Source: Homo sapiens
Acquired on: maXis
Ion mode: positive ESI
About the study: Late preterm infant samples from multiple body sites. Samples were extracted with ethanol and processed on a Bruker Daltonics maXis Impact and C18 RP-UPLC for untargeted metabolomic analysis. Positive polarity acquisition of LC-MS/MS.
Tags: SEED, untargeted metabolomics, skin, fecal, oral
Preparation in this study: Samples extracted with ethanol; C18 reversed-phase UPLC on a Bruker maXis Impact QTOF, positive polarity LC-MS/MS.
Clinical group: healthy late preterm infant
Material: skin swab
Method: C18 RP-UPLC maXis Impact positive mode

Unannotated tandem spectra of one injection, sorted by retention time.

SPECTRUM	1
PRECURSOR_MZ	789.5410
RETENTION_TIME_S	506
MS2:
#1 [789.5362] 100
#2 [337.1064] 15
#3 [787.5326] 7
#4 [475.3170] 6
#5 [477.3351] 6
#6 [310.2831] 4
#7 [338.1059] 4
#8 [713.4092] 4

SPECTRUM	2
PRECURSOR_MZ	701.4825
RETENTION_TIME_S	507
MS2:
#1 [701.4834] 100
#2 [184.0738] 9
#3 [337.1034] 2
#4 [365.1406] 2
#5 [699.4684] 1
#6 [698.4154] 1
#7 [311.2852] 1

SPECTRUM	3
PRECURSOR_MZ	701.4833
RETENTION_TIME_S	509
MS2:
#1 [701.4851] 100
#2 [184.0741] 17
#3 [699.4569] 5
#4 [365.1383] 4
#5 [337.1065] 4
#6 [699.3915] 3

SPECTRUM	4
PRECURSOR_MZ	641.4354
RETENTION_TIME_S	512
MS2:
#1 [641.4351] 100
#2 [639.4431] 7
#3 [337.1107] 5
#4 [638.4158] 5
#5 [639.3845] 5
#6 [325.2026] 5
#7 [305.1606] 2
#8 [389.2473] 2

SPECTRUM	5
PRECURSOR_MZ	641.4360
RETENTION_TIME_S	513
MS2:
#1 [641.4354] 100
#2 [639.4071] 2
#3 [638.4332] 2
#4 [305.1557] 2
#5 [337.1096] 2
#6 [325.1983] 2
#7 [175.1353] 2
#8 [338.1124] 1
#9 [638.9252] 1

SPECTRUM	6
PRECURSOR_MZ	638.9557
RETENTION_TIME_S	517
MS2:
#1 [325.1970] 100
#2 [637.4173] 99
#3 [337.1061] 97
#4 [389.2520] 53
#5 [635.4296] 48
#6 [305.1536] 42
#7 [636.4222] 40

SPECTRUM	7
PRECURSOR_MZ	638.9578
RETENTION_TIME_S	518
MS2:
#1 [337.1033] 100
#2 [325.1981] 91
#3 [117.0925] 77
#4 [637.3940] 62
#5 [636.4633] 41
#6 [311.2962] 37
#7 [99.0821] 34

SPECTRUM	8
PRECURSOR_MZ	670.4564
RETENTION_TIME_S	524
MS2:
#1 [670.4562] 100
#2 [667.5142] 13
#3 [667.4162] 8
#4 [668.5106] 4
#5 [668.4077] 4
#6 [365.1374] 3

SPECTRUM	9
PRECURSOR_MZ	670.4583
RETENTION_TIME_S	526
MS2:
#1 [670.4565] 100
#2 [667.5148] 6
#3 [667.4138] 4
#4 [668.4465] 2
#5 [668.5201] 2
#6 [505.3323] 2
#7 [668.4022] 2
#8 [175.1375] 1

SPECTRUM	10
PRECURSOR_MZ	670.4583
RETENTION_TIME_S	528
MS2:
#1 [670.4589] 100
#2 [667.4096] 2
#3 [667.5161] 2
#4 [389.2514] 1
#5 [157.1032] 1
#6 [117.0910] 1
#7 [175.1360] 1
#8 [668.5228] 1
#9 [668.3959] 1
#10 [447.2923] 1

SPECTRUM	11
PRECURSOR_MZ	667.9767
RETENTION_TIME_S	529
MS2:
#1 [664.4746] 100
#2 [389.2552] 91
#3 [665.4851] 91
#4 [117.0930] 73
#5 [447.2953] 65
#6 [365.1386] 50
#7 [175.1378] 48
#8 [186.1254] 43
#9 [233.1790] 42
#10 [666.4525] 42

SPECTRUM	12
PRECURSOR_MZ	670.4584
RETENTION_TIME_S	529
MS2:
#1 [670.4573] 100
#2 [407.2084] 1
#3 [667.4014] 1
#4 [447.2944] 1
#5 [667.4636] 1
#6 [667.5064] 1
#7 [389.2541] 1
#8 [668.4207] 1
#9 [668.5226] 1
#10 [157.1032] 1
